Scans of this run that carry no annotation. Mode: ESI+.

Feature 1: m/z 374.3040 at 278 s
**High** 374.305
**Mid** 358.281	357.279	336.816	330.194	275.192	249.190	177.129	147.117	143.105	128.060	114.054	109.105	81.069

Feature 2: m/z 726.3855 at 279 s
**High** 726.392	416.197
**Mid** 717.084	602.321	601.311	541.280	413.155	343.219	343.164	339.148	267.121	180.099	126.091	103.041

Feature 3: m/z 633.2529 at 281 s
**High** 633.261	300.147	299.138
**Mid** 595.354	429.161	427.147	361.196	286.132	283.113	271.150	257.091	255.115	254.110	226.111

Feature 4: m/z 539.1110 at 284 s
**High** 539.110
**Mid** 418.449	233.173	117.089
**Low** 532.289	531.951	519.313	485.796	422.089	407.114	288.146	266.158	175.128	118.092

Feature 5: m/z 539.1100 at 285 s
**High** 539.112
**Mid** 537.311	483.082	482.093	480.100	464.100	452.090	333.127	331.367	313.044	231.121	223.126	175.137	152.061

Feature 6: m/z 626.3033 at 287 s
**High** 623.029
**Mid** 624.035	596.349	595.348	470.263	407.092	345.179	344.173
**Low** 622.026	559.016	541.005	534.174	346.184	227.926

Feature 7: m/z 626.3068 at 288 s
**High** 623.031
**Mid** 624.038	622.025	595.351	470.260	345.180
**Low** 596.345	541.009	393.969	291.935	267.941	247.927	245.937	166.091

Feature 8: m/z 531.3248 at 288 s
**High** 531.327
**Mid** 529.284	513.316	510.362	399.144	327.194	301.027	247.202	169.076	166.088	147.113	126.088	89.061
**Low** 129.102

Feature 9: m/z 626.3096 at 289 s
**High** 623.032	595.351	470.263
**Mid** 624.033	596.356	541.008	536.172	532.179	425.104	409.095	407.098	345.181
**Low** 534.177	269.938

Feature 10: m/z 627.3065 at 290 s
**High** 624.031	595.349	470.264	345.179
**Mid** 625.041	596.348	536.175	535.178	532.176	471.270	407.100	363.106	180.099	166.089

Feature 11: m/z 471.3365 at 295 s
**High** 171.137
**Mid** 453.307	172.141
**Low** 471.342	454.311	133.086	89.059

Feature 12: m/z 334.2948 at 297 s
**High** 334.297
**Mid** 312.160	286.273	242.246	162.107
**Low** 323.245	316.279	287.144	237.162	233.128	202.135	189.167	125.986	86.059

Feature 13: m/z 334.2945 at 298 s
**High** 334.296
**Mid** 286.277	242.251
**Low** 332.263	321.665	243.244	166.107	157.124	135.114	132.100	123.113	120.079	95.050	89.056

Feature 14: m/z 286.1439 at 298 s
**High** 286.144	201.055
**Mid** 202.057	171.044	135.043	115.052
**Low** 269.236	225.073	218.124	173.059	159.046	144.051	143.046	112.075

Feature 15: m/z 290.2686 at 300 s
**High** 290.269
**Mid** 242.248
**Low** 278.965	249.226	246.989	228.227	228.137	220.930	210.218	150.100	122.082	118.088	109.104	84.087

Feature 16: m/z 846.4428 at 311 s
**High** 437.194	432.236	415.208	119.085
**Mid** 438.190	433.250	417.214	416.213	397.211	281.134	135.082
**Low** 809.942	136.088	117.978

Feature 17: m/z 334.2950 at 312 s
**High** 334.296
**Mid** 286.275	243.260	242.249
**Low** 316.285	287.283	279.223	272.252	214.127	212.228	132.100	130.073	97.100	86.056

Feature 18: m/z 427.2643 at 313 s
**High** 285.241
**Mid** 411.290	408.251	287.253	286.246	254.248
**Low** 409.340	409.245	365.217	357.148	255.246	216.065	167.811	135.042

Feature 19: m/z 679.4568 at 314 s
**High** 679.461
**Low** 677.368	676.407	577.657	563.211	504.606	486.958	469.278	391.265	382.150	267.199	195.095	189.043	89.060

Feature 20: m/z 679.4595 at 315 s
**High** 679.459
**Low** 677.421	616.293	575.938	545.357	523.213	514.540	447.105	439.337	257.201	210.075	166.087	162.818	121.064

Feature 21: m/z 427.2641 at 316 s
**High** 285.242
**Mid** 427.265	408.250	365.208	286.246	254.246
**Low** 409.253	287.245	255.252	216.062	198.053	155.009

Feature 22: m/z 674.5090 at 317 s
**High** 674.500	291.217	175.130	117.088
**Mid** 672.127	447.308	361.156	353.829	265.189	177.110	120.984	113.923	95.087	89.061

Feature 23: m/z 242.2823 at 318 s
**High** 242.283
**Mid** 204.880
**Low** 227.198	225.149	223.136	184.204	124.124	85.094

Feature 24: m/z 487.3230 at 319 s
**High** 487.322
**Mid** 485.304	445.147	426.147	419.184	312.257
**Low** 484.480	484.177	444.145	421.135	259.207	225.114	195.102	123.115

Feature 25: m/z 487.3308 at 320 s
**High** 487.332
**Mid** 485.302	469.330	444.141	423.321	419.178	409.037	407.305	312.265	237.228	173.079	155.071	89.060	80.055

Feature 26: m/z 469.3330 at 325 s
**High** 469.329
**Mid** 466.298	357.244	313.187	304.702	300.264	299.253	239.792	227.148	201.162	189.170	187.146	155.009	137.092

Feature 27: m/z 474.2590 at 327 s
**High** 474.260	431.212
**Mid** 437.166	429.184	428.184	423.172	411.293	405.167	369.142	351.128	311.254	240.984	179.099	143.103

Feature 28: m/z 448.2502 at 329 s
**High** 448.249
**Mid** 422.152	402.255	401.168	365.138	277.007	171.113	158.024	132.012	131.083	117.072	116.071	81.068	79.054

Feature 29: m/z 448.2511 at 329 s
**High** 448.254	419.180
**Mid** 437.185	426.139	420.181	403.257	402.241	401.162	388.235	301.825	200.156	192.027	157.103	132.011

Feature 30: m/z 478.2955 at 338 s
**High** 199.167
**Mid** 478.296	475.238	460.276	427.356	337.269	149.094
**Low** 472.178	454.166	443.333	441.321	417.236	417.196	167.038

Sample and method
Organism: Homo sapiens
MS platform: maXis impact HD
Method: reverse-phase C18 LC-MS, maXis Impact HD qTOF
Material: stool (fecal swab)
Extract: 90% ethanol-water
Project: American Gut Phase 1 - Metabolomics
Accession: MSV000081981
